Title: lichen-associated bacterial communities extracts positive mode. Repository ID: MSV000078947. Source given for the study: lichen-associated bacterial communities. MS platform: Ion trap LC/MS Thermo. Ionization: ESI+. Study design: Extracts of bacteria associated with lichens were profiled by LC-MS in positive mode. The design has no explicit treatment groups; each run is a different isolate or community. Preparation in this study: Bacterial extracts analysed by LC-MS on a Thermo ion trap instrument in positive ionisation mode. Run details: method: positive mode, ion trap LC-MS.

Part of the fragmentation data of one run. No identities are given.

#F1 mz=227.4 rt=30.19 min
209.1[100%]; 199.0[59%]; 86.0[55%]; 158.8[47%]; 181.0[36%]; 227.3[23%]; 152.9[16%]; 200.2[16%]; 182.1[11%]; 208.4[10%]; 143.0[7%]; 210.1[6%]; 221.4[6%]; 135.9[5%]; 153.5[5%]; 171.1[5%]; 183.0[4%]; 100.0[4%]; 66.8[4%]; 186.3[4%]; 158.1[4%]; 154.1[4%]

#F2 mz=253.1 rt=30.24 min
126.9[100%]; 108.8[38%]; 154.8[24%]; 81.0[14%]; 235.0[9%]; 136.6[7%]; 79.0[6%]; 172.7[6%]; 99.0[4%]; 189.0[4%]; 224.9[4%]; 253.3[3%]

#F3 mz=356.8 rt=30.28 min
339.2[100%]; 321.2[37%]; 340.1[22%]; 271.0[21%]; 338.0[15%]; 214.9[10%]; 286.9[9%]; 240.9[9%]; 314.9[9%]; 211.1[8%]; 229.0[8%]; 225.0[7%]; 354.5[7%]; 329.0[7%]; 216.2[7%]; 242.9[7%]; 322.4[6%]; 245.3[6%]; 202.9[6%]; 285.5[6%]; 310.3[6%]; 327.8[6%]

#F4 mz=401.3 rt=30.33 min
314.9[100%]; 383.2[85%]; 246.7[53%]; 384.2[40%]; 332.9[34%]; 373.1[34%]; 372.1[27%]; 336.9[25%]; 360.4[21%]; 200.8[21%]; 401.3[20%]; 284.1[19%]; 216.8[18%]; 287.2[14%]; 378.3[14%]; 273.9[14%]; 283.3[14%]; 356.1[14%]; 185.5[13%]; 365.1[12%]; 357.9[12%]; 382.0[12%]

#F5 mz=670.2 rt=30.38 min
558.1[100%]; 649.8[91%]; 522.2[70%]; 670.5[50%]; 507.5[47%]; 400.4[45%]; 421.6[44%]; 504.3[44%]; 661.3[37%]; 627.1[31%]; 478.5[30%]; 497.1[30%]; 441.5[26%]; 428.9[24%]; 597.3[20%]; 634.3[20%]; 652.8[18%]; 601.8[18%]; 610.3[17%]; 593.1[14%]; 279.1[13%]; 447.5[12%]

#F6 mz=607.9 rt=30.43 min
506.6[100%]; 575.2[54%]; 454.3[52%]; 589.3[51%]; 398.9[51%]; 401.1[51%]; 366.6[49%]; 535.9[40%]; 591.9[39%]; 341.1[36%]; 265.9[33%]; 537.2[28%]; 565.1[28%]; 507.3[25%]; 302.2[24%]; 481.8[22%]; 375.5[21%]; 437.9[21%]; 472.4[18%]; 580.3[18%]; 449.0[12%]; 424.3[12%]

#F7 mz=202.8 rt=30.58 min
185.0[100%]; 202.9[11%]; 117.0[10%]; 129.1[6%]; 172.5[6%]; 132.7[5%]; 184.1[5%]; 109.7[5%]; 192.5[3%]; 120.8[3%]

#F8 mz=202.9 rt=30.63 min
185.0[100%]; 203.1[11%]; 186.0[7%]; 175.2[7%]; 183.6[6%]; 161.1[6%]; 116.9[5%]; 116.0[5%]; 80.3[4%]; 108.3[4%]; 133.2[3%]; 149.1[3%]; 110.8[3%]; 120.9[3%]; 159.8[3%]

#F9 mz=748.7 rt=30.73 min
611.4[100%]; 706.8[84%]; 730.5[81%]; 612.7[75%]; 686.4[69%]; 748.3[64%]; 377.9[59%]; 617.0[58%]; 554.0[47%]; 629.7[47%]; 691.2[45%]; 702.7[32%]; 685.5[29%]; 640.2[27%]; 663.8[26%]; 451.8[20%]; 694.6[19%]; 495.1[19%]; 668.9[17%]; 572.0[13%]; 566.4[12%]; 621.6[11%]

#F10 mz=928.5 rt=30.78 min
870.1[100%]; 869.1[89%]; 911.1[85%]; 791.8[83%]; 896.1[75%]; 692.9[68%]; 910.3[68%]; 859.9[58%]; 696.6[56%]; 867.0[55%]; 745.8[45%]; 755.6[44%]; 820.0[40%]; 790.2[40%]; 908.9[40%]; 704.8[38%]; 855.3[36%]; 409.1[36%]; 858.1[34%]; 818.5[32%]; 782.4[31%]; 824.1[30%]

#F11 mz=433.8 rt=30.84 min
415.7[100%]; 434.1[84%]; 356.8[78%]; 209.4[46%]; 318.9[41%]; 388.0[36%]; 185.8[33%]; 240.4[32%]; 238.6[32%]; 431.7[27%]; 140.9[22%]; 403.8[21%]; 171.3[21%]; 174.6[21%]; 417.0[20%]; 330.9[19%]; 406.0[18%]; 361.2[17%]; 336.8[15%]; 338.0[14%]; 185.2[13%]; 295.0[13%]

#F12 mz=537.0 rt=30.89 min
523.7[100%]; 299.1[92%]; 482.1[67%]; 508.7[65%]; 342.0[61%]; 285.1[60%]; 458.4[56%]; 286.0[56%]; 535.4[52%]; 494.2[49%]; 270.4[44%]; 449.2[42%]; 472.9[42%]; 448.0[38%]; 238.2[38%]; 476.2[38%]; 500.0[36%]; 338.0[33%]; 500.7[33%]; 485.8[32%]; 519.0[29%]; 236.9[28%]

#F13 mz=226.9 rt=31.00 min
209.0[100%]; 198.9[82%]; 158.8[79%]; 86.0[65%]; 181.1[41%]; 227.0[25%]; 182.0[13%]; 141.9[13%]; 198.2[11%]; 170.9[11%]; 152.9[11%]; 117.1[10%]; 210.1[9%]; 143.1[9%]; 100.1[9%]; 180.5[8%]; 211.0[8%]; 207.8[7%]; 214.0[7%]; 136.1[6%]; 214.8[6%]; 157.4[6%]

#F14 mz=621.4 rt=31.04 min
621.5[100%]; 563.7[33%]; 552.0[24%]; 447.4[22%]; 561.4[21%]; 389.0[19%]; 557.6[15%]; 481.4[14%]; 529.1[11%]; 539.7[10%]; 598.4[9%]; 370.7[9%]; 611.4[9%]; 494.5[8%]; 585.9[6%]; 430.1[6%]; 489.4[6%]; 413.0[6%]; 584.4[6%]; 593.5[6%]; 543.4[5%]; 505.7[5%]

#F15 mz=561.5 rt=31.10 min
441.5[100%]; 442.3[50%]; 251.2[49%]; 561.9[48%]; 368.9[42%]; 544.0[38%]; 271.8[34%]; 511.7[34%]; 264.9[28%]; 456.9[28%]; 555.8[27%]; 325.0[19%]; 431.3[19%]; 532.2[19%]; 480.7[18%]; 469.6[18%]; 559.4[17%]; 561.2[17%]; 270.4[15%]; 336.7[13%]; 353.4[10%]; 494.4[9%]

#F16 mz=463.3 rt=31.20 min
365.2[100%]; 383.2[90%]; 255.2[16%]; 446.3[7%]; 367.0[7%]; 241.3[6%]; 215.0[6%]; 269.1[6%]; 253.2[6%]; 173.1[5%]; 212.9[5%]; 343.3[5%]; 463.6[5%]; 275.1[5%]; 445.3[5%]; 369.2[4%]; 301.0[4%]; 309.1[4%]; 329.2[4%]; 225.0[4%]; 201.0[4%]; 283.2[4%]

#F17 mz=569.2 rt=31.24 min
385.1[100%]; 295.0[45%]; 339.1[31%]; 550.3[22%]; 456.3[22%]; 256.1[15%]; 484.1[15%]; 569.4[15%]; 315.2[14%]; 386.0[14%]; 541.1[14%]; 296.0[12%]; 540.4[12%]; 255.1[11%]; 483.2[10%]; 524.2[10%]; 511.2[10%]; 506.8[9%]; 395.0[9%]; 500.2[8%]; 509.1[8%]; 462.2[7%]

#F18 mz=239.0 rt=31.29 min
221.0[100%]; 175.0[49%]; 193.1[39%]; 182.8[31%]; 192.2[14%]; 211.2[13%]; 219.9[12%]; 210.0[12%]; 148.7[12%]; 237.4[9%]; 120.9[9%]; 169.0[8%]; 232.7[7%]; 212.2[7%]; 144.0[7%]; 119.0[7%]; 93.9[6%]; 184.9[6%]; 104.8[6%]; 116.0[5%]; 179.0[5%]; 233.6[5%]

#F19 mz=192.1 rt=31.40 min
132.8[100%]; 173.0[65%]; 70.9[46%]; 119.2[37%]; 57.9[34%]; 192.1[29%]; 93.0[19%]; 190.4[19%]; 150.2[16%]; 170.1[16%]; 174.1[16%]; 161.1[13%]; 168.9[13%]; 147.1[11%]; 148.1[11%]; 94.8[10%]; 166.0[10%]; 106.8[9%]; 148.9[9%]; 160.1[9%]; 159.2[8%]; 134.2[8%]

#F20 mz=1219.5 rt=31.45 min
508.2[100%]; 1031.6[40%]; 1201.2[37%]; 660.4[33%]; 887.2[28%]; 1132.1[23%]; 1175.4[20%]; 547.2[20%]; 1155.7[5%]

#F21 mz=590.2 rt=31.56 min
590.3[100%]; 529.1[54%]; 571.2[53%]; 233.4[37%]; 548.5[37%]; 474.6[34%]; 572.6[24%]; 557.8[21%]; 536.5[20%]; 466.1[18%]; 530.0[17%]; 519.8[17%]; 535.5[17%]; 412.9[15%]; 560.3[9%]; 404.1[5%]; 561.3[5%]

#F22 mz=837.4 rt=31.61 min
537.3[100%]; 777.2[29%]; 807.6[27%]; 511.6[27%]; 752.5[17%]; 818.4[17%]; 300.9[16%]; 819.6[16%]; 710.1[16%]; 712.6[16%]; 768.7[16%]; 678.3[16%]; 787.3[15%]; 816.8[14%]; 554.9[14%]; 778.1[13%]; 632.9[12%]; 566.2[11%]; 282.9[11%]; 597.0[10%]; 837.7[10%]; 700.3[10%]

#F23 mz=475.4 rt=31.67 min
475.4[100%]; 429.2[31%]; 466.9[4%]; 430.6[4%]; 173.0[3%]; 458.3[3%]; 389.1[2%]; 345.9[2%]; 312.0[2%]; 378.0[2%]; 451.4[2%]; 421.5[2%]; 450.3[2%]; 233.9[2%]; 240.0[2%]; 356.4[2%]; 417.4[2%]; 371.2[2%]; 457.6[2%]; 390.2[1%]; 352.3[1%]; 419.8[1%]

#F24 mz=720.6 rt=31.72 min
720.4[100%]; 466.1[34%]; 677.9[21%]; 478.2[18%]; 702.2[15%]; 592.3[10%]; 445.0[10%]; 622.3[9%]; 607.0[9%]; 703.6[9%]; 444.2[8%]; 633.3[7%]; 675.1[7%]; 667.7[7%]; 587.2[7%]; 648.3[7%]; 658.5[7%]; 525.8[6%]; 419.3[6%]; 689.4[5%]; 714.4[5%]; 688.4[5%]

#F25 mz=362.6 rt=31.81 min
362.4[100%]; 226.7[75%]; 332.0[56%]; 316.1[53%]; 345.2[50%]; 354.6[45%]; 334.5[38%]; 344.1[35%]; 351.9[26%]; 273.0[25%]; 290.7[24%]; 186.7[22%]; 326.6[22%]; 314.0[21%]; 303.2[19%]; 228.6[18%]; 307.9[17%]; 253.0[16%]; 238.3[16%]; 260.9[13%]; 309.2[12%]; 321.1[11%]

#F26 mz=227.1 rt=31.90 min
209.0[100%]; 152.8[61%]; 181.0[30%]; 86.0[27%]; 199.1[20%]; 158.8[17%]; 208.1[13%]; 227.5[11%]; 198.4[10%]; 98.8[8%]; 162.9[8%]; 91.0[8%]; 171.0[8%]; 79.0[7%]; 184.4[6%]; 68.9[6%]; 225.5[5%]; 179.7[5%]; 210.0[5%]; 212.6[5%]; 143.1[5%]; 141.0[5%]

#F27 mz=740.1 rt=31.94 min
740.5[100%]; 721.1[79%]; 536.9[46%]; 665.2[42%]; 528.1[41%]; 613.5[36%]; 604.4[33%]; 445.9[28%]; 623.8[28%]; 671.6[26%]; 707.3[25%]; 566.2[25%]; 595.1[24%]; 721.8[24%]; 633.9[23%]; 626.2[22%]; 449.5[22%]; 697.2[22%]; 670.8[21%]; 514.2[20%]; 642.3[19%]; 657.2[17%]

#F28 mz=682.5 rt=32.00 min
635.7[100%]; 664.6[81%]; 539.2[55%]; 556.0[51%]; 369.3[44%]; 598.1[43%]; 330.1[41%]; 453.5[39%]; 534.0[37%]; 665.5[37%]; 541.0[36%]; 682.2[36%]; 441.9[33%]; 625.9[33%]; 518.2[30%]; 367.6[26%]; 563.9[23%]; 672.7[18%]; 535.1[17%]; 575.0[16%]; 490.8[16%]; 570.2[16%]

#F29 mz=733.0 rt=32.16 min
477.8[100%]; 456.2[96%]; 610.6[56%]; 686.1[50%]; 633.1[44%]; 430.9[41%]; 688.7[41%]; 361.2[38%]; 634.3[36%]; 485.8[30%]; 709.4[28%]; 661.2[26%]; 725.7[26%]; 540.8[25%]; 452.2[22%]; 480.2[21%]; 715.4[21%]; 390.9[21%]; 595.3[21%]; 413.4[20%]; 591.7[19%]; 453.1[18%]

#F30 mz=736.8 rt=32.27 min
586.5[100%]; 709.5[96%]; 656.7[95%]; 735.3[81%]; 411.6[74%]; 568.5[62%]; 679.5[60%]; 707.9[51%]; 504.2[45%]; 677.2[45%]; 678.2[45%]; 685.1[43%]; 584.9[42%]; 363.8[31%]; 643.4[31%]; 706.4[31%]; 607.2[31%]; 356.0[31%]; 372.5[27%]; 437.1[25%]; 687.9[24%]; 610.2[22%]

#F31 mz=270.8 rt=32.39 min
184.9[100%]; 253.0[53%]; 271.0[49%]; 98.6[33%]; 261.6[23%]; 211.8[23%]; 196.3[22%]; 183.2[16%]; 171.9[16%]; 252.0[15%]; 168.8[13%]; 203.7[13%]; 174.7[13%]; 86.6[12%]; 82.7[11%]; 171.1[11%]; 201.8[9%]; 168.0[8%]; 241.9[8%]; 95.0[8%]; 215.2[8%]; 221.2[7%]

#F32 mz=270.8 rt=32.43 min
184.9[100%]; 253.0[68%]; 271.1[28%]; 98.7[24%]; 221.2[24%]; 242.2[22%]; 245.7[16%]; 252.2[14%]; 169.0[11%]; 212.0[10%]; 211.3[9%]; 203.4[9%]; 80.9[9%]; 256.3[8%]; 225.2[7%]; 97.6[7%]; 171.0[6%]; 127.8[6%]; 196.1[5%]; 255.0[4%]; 239.0[4%]; 86.5[4%]

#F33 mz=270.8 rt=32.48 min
253.1[100%]; 184.9[68%]; 98.9[44%]; 251.6[43%]; 171.2[38%]; 227.9[33%]; 224.2[24%]; 172.0[18%]; 261.6[17%]; 229.3[15%]; 255.1[13%]; 212.9[13%]; 159.1[11%]; 116.3[10%]; 221.5[10%]; 210.8[9%]; 235.1[9%]; 264.3[8%]; 156.3[8%]; 240.5[7%]; 241.7[7%]; 243.0[7%]

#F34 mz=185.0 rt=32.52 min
98.9[100%]; 81.0[41%]; 68.9[37%]; 70.9[16%]; 87.0[9%]; 79.0[8%]; 97.9[6%]; 179.6[5%]; 143.0[4%]; 57.0[3%]

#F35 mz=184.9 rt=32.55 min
98.8[100%]; 68.9[46%]; 81.0[31%]; 86.9[12%]; 71.0[10%]; 56.8[5%]; 139.7[4%]; 59.1[4%]; 79.4[4%]

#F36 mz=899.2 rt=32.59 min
831.0[100%]; 855.5[56%]; 628.6[53%]; 867.6[51%]; 869.6[46%]; 880.5[46%]; 507.8[44%]; 578.9[41%]; 794.1[40%]; 838.6[35%]; 866.7[33%]; 445.9[33%]; 783.4[29%]; 688.0[26%]; 865.8[24%]; 830.2[24%]; 858.1[23%]; 762.6[22%]; 404.2[20%]; 689.2[18%]; 852.1[16%]; 790.8[16%]

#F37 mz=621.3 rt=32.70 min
381.1[100%]; 508.2[18%]; 621.6[12%]; 535.9[11%]; 503.0[5%]; 270.9[5%]; 548.1[5%]; 603.6[4%]; 423.1[4%]; 293.1[4%]; 351.3[3%]; 305.2[3%]; 537.6[3%]

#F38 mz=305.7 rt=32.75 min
278.3[100%]; 288.0[90%]; 258.9[84%]; 150.1[75%]; 245.3[55%]; 277.1[50%]; 193.7[43%]; 213.4[37%]; 251.4[35%]; 237.8[35%]; 219.1[33%]; 289.0[29%]; 267.3[29%]; 244.2[28%]; 206.7[27%]; 192.1[27%]; 249.2[27%]; 245.9[25%]; 292.3[24%]; 92.1[24%]; 146.3[21%]; 186.3[20%]

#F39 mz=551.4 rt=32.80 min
551.2[100%]; 533.1[89%]; 237.0[54%]; 453.8[48%]; 532.3[46%]; 528.2[45%]; 293.8[41%]; 288.8[40%]; 219.8[39%]; 523.4[38%]; 263.1[37%]; 435.5[30%]; 252.8[29%]; 486.9[29%]; 418.4[27%]; 549.7[27%]; 315.2[26%]; 363.3[26%]; 524.6[26%]; 491.5[24%]; 476.3[24%]; 492.2[23%]

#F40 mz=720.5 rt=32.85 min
720.4[100%]; 677.5[39%]; 466.3[20%]; 444.1[16%]; 606.3[13%]; 691.7[11%]; 676.5[10%]; 366.8[10%]; 452.1[9%]; 652.4[9%]; 702.5[9%]; 564.9[6%]; 579.0[6%]; 438.4[6%]; 524.3[6%]; 636.0[5%]; 533.3[5%]; 399.0[4%]; 364.9[4%]; 618.4[4%]; 561.3[4%]; 412.9[4%]

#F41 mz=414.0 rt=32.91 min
339.1[100%]; 321.2[52%]; 242.9[14%]; 203.1[12%]; 396.3[10%]; 229.1[10%]; 278.0[9%]; 304.1[9%]; 318.0[8%]; 201.0[8%]; 332.0[8%]; 291.9[7%]; 175.0[7%]; 215.1[7%]; 213.2[7%]; 177.3[7%]; 211.1[7%]; 189.1[6%]; 209.7[6%]; 306.1[6%]; 294.0[6%]; 290.0[5%]

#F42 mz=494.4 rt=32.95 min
465.8[100%]; 476.3[48%]; 467.9[23%]; 494.3[22%]; 477.4[21%]; 466.9[21%]; 464.0[19%]; 465.1[15%]; 461.8[14%]; 418.9[10%]; 378.4[7%]; 341.2[7%]; 435.2[6%]; 427.5[6%]; 475.1[5%]; 462.7[4%]; 421.4[3%]

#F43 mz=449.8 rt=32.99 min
431.9[100%]; 338.8[94%]; 361.3[70%]; 157.2[62%]; 346.1[54%]; 336.2[49%]; 431.2[45%]; 314.5[45%]; 243.3[41%]; 391.4[40%]; 433.1[36%]; 389.2[36%]; 312.8[35%]; 252.8[35%]; 185.1[34%]; 335.1[33%]; 320.0[32%]; 253.8[31%]; 382.0[30%]; 333.8[30%]; 223.0[29%]; 392.1[29%]

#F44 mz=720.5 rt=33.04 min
720.5[100%]; 466.3[47%]; 591.8[23%]; 584.3[17%]; 677.4[17%]; 560.3[17%]; 535.8[16%]; 351.4[16%]; 381.3[15%]; 701.0[11%]; 479.9[11%]; 528.9[11%]; 357.3[10%]; 621.5[10%]; 691.8[10%]; 675.0[9%]; 649.4[8%]; 607.2[8%]; 409.2[8%]; 537.0[7%]; 680.4[7%]; 582.5[6%]

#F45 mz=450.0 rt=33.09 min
414.1[100%]; 246.9[63%]; 431.1[60%]; 392.2[57%]; 432.1[55%]; 404.0[53%]; 357.3[51%]; 248.0[50%]; 420.8[47%]; 413.0[39%]; 429.2[34%]; 361.1[33%]; 302.1[31%]; 406.8[31%]; 324.0[30%]; 390.2[29%]; 427.1[28%]; 284.1[27%]; 210.8[26%]; 406.1[26%]; 243.1[25%]; 435.0[25%]

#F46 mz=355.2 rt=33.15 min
337.2[100%]; 319.1[82%]; 309.2[50%]; 227.0[45%]; 241.0[36%]; 244.9[36%]; 213.2[35%]; 273.3[31%]; 209.1[27%]; 255.1[25%]; 253.9[24%]; 185.1[23%]; 259.1[22%]; 299.2[22%]; 158.9[20%]; 171.0[16%]; 225.1[16%]; 149.0[15%]; 237.1[14%]; 247.2[14%]; 193.0[14%]; 248.7[13%]

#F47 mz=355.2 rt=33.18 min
337.3[100%]; 227.0[57%]; 319.2[57%]; 245.1[51%]; 213.1[42%]; 241.1[36%]; 173.2[33%]; 209.2[32%]; 159.2[25%]; 185.1[23%]; 198.9[22%]; 187.0[19%]; 132.9[19%]; 237.1[18%]; 145.1[17%]; 171.1[16%]; 273.2[15%]; 259.1[12%]; 287.1[11%]; 255.1[11%]; 174.8[10%]; 107.1[10%]

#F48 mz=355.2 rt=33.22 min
319.2[100%]; 227.1[93%]; 337.2[89%]; 209.1[59%]; 245.1[50%]; 240.9[48%]; 254.4[34%]; 221.2[28%]; 273.1[28%]; 159.0[26%]; 145.1[25%]; 199.1[25%]; 259.2[25%]; 213.2[23%]; 295.1[20%]; 255.2[20%]; 185.1[19%]; 299.2[18%]; 336.3[17%]; 147.1[17%]; 291.1[17%]; 211.3[16%]

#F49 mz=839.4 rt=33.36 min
431.3[100%]; 301.2[16%]; 429.3[15%]; 412.5[12%]; 462.2[12%]; 821.6[11%]; 377.5[11%]; 265.8[11%]; 283.0[10%]; 439.0[10%]; 463.2[9%]; 470.2[8%]; 538.3[8%]; 448.1[8%]; 839.5[8%]; 391.4[8%]; 793.6[7%]; 339.1[7%]; 803.7[7%]; 394.3[7%]; 430.7[6%]; 787.1[5%]

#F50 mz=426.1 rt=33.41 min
373.1[100%]; 408.0[49%]; 355.1[23%]; 381.9[16%]; 395.9[12%]; 390.3[10%]; 406.0[9%]; 372.4[8%]; 426.2[7%]; 409.0[7%]; 411.1[6%]; 407.3[6%]; 383.2[6%]; 348.1[5%]; 404.9[5%]; 352.2[5%]; 362.0[4%]; 275.2[4%]; 309.6[4%]; 422.0[4%]; 335.1[4%]; 220.4[4%]

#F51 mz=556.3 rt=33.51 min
270.8[100%]; 381.1[70%]; 521.1[66%]; 487.0[49%]; 315.5[48%]; 344.4[48%]; 537.2[47%]; 293.1[46%]; 473.1[44%]; 309.0[33%]; 539.4[31%]; 437.1[27%]; 380.1[25%]; 496.2[25%]; 552.8[20%]; 499.3[20%]; 538.3[19%]; 498.5[18%]; 195.7[18%]; 524.4[17%]; 428.1[17%]; 481.5[16%]

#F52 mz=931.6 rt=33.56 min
862.5[100%]; 568.4[97%]; 886.2[83%]; 931.3[79%]; 870.2[68%]; 874.3[67%]; 887.6[67%]; 873.3[63%]; 601.4[60%]; 795.0[59%]; 673.0[56%]; 727.7[51%]; 736.3[44%]; 871.7[42%]; 527.5[40%]; 907.2[36%]; 903.8[32%]; 609.3[31%]; 718.1[30%]; 859.5[29%]; 644.3[27%]; 455.7[25%]

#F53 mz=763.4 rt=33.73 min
763.4[100%]; 454.3[80%]; 694.5[57%]; 695.3[43%]; 717.9[31%]; 649.2[26%]; 690.9[25%]; 592.4[23%]; 700.5[21%]; 455.3[19%]; 677.0[19%]; 456.4[18%]; 239.4[18%]; 666.9[18%]; 705.0[17%]; 719.3[16%]; 544.1[15%]; 628.0[14%]; 295.7[14%]; 639.3[13%]; 636.4[13%]; 633.3[11%]

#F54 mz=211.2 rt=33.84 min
211.1[100%]; 193.2[49%]; 169.2[22%]; 183.0[15%]; 69.8[7%]; 185.2[6%]; 194.1[6%]; 86.0[6%]; 166.0[3%]; 166.9[2%]

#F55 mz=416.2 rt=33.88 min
344.7[100%]; 368.0[93%]; 416.2[83%]; 397.2[66%]; 326.3[66%]; 398.2[64%]; 263.9[45%]; 372.0[34%]; 299.7[32%]; 198.8[28%]; 303.2[27%]; 229.0[24%]; 345.8[24%]; 270.2[24%]; 339.2[22%]; 324.2[20%]; 369.7[19%]; 287.5[19%]; 304.1[18%]; 271.3[18%]; 330.2[17%]; 128.1[17%]

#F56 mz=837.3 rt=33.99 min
537.4[100%]; 301.1[50%]; 818.7[49%]; 820.4[27%]; 649.5[16%]; 779.4[15%]; 535.4[15%]; 739.0[14%]; 778.4[14%]; 819.5[13%]; 700.5[11%]; 809.6[11%]; 766.1[11%]; 701.2[11%]; 771.9[11%]; 773.1[11%]; 642.8[11%]; 837.6[10%]; 703.1[10%]; 625.5[9%]; 661.6[9%]; 807.9[9%]

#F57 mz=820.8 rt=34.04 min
776.4[100%]; 596.3[93%]; 675.6[89%]; 732.6[82%]; 730.4[78%]; 769.8[69%]; 748.4[61%]; 505.1[59%]; 618.5[57%]; 792.6[53%]; 708.5[52%]; 805.9[50%]; 761.5[50%]; 749.3[44%]; 694.2[43%]; 571.6[38%]; 790.6[34%]; 812.8[34%]; 788.5[30%]; 364.0[29%]; 486.9[28%]; 820.5[25%]

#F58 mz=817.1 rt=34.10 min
646.3[100%]; 816.8[99%]; 731.2[65%]; 775.4[60%]; 755.4[60%]; 748.1[58%]; 485.1[58%]; 671.1[47%]; 749.0[39%]; 670.3[37%]; 745.4[35%]; 503.0[35%]; 785.8[34%]; 418.0[32%]; 581.9[29%]; 507.0[28%]; 335.9[25%]; 559.8[22%]; 732.4[22%]; 388.2[21%]; 758.2[21%]; 798.1[21%]

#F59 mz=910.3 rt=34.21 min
850.9[100%]; 891.3[94%]; 823.2[89%]; 895.2[85%]; 583.1[71%]; 792.0[65%]; 881.5[59%]; 734.1[55%]; 812.4[54%]; 882.3[50%]; 765.3[46%]; 910.1[44%]; 711.4[35%]; 869.2[34%]; 892.4[30%]; 658.7[30%]; 402.7[29%]; 491.7[29%]; 558.2[25%]; 880.5[22%]; 593.2[18%]; 856.3[18%]

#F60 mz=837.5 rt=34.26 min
537.3[100%]; 300.8[27%]; 265.9[20%]; 794.0[18%]; 569.0[16%]; 751.2[16%]; 283.0[16%]; 720.6[15%]; 819.4[15%]; 658.1[15%]; 795.4[15%]; 664.9[14%]; 818.0[14%]; 778.9[13%]; 755.1[12%]; 753.3[11%]; 648.5[10%]; 735.4[10%]; 624.5[10%]; 818.8[9%]; 827.4[9%]; 651.9[9%]

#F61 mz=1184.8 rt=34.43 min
1071.5[100%]; 1000.4[61%]; 1156.5[45%]; 1102.5[25%]; 1012.5[23%]; 772.0[19%]; 744.4[15%]; 570.1[15%]; 1112.5[13%]; 958.1[13%]; 840.1[12%]; 1068.6[11%]; 593.3[7%]; 926.6[7%]; 645.2[6%]; 1139.3[4%]; 1043.7[3%]

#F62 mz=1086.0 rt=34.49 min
1085.7[100%]; 972.2[10%]; 1021.5[8%]; 1068.2[6%]; 886.3[4%]; 829.0[2%]

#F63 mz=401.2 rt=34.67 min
293.1[100%]; 315.1[26%]; 130.8[26%]; 332.1[23%]; 294.1[16%]; 332.9[13%]; 320.5[5%]; 304.8[4%]; 132.0[4%]; 207.0[4%]; 330.1[4%]; 307.3[3%]; 333.7[3%]
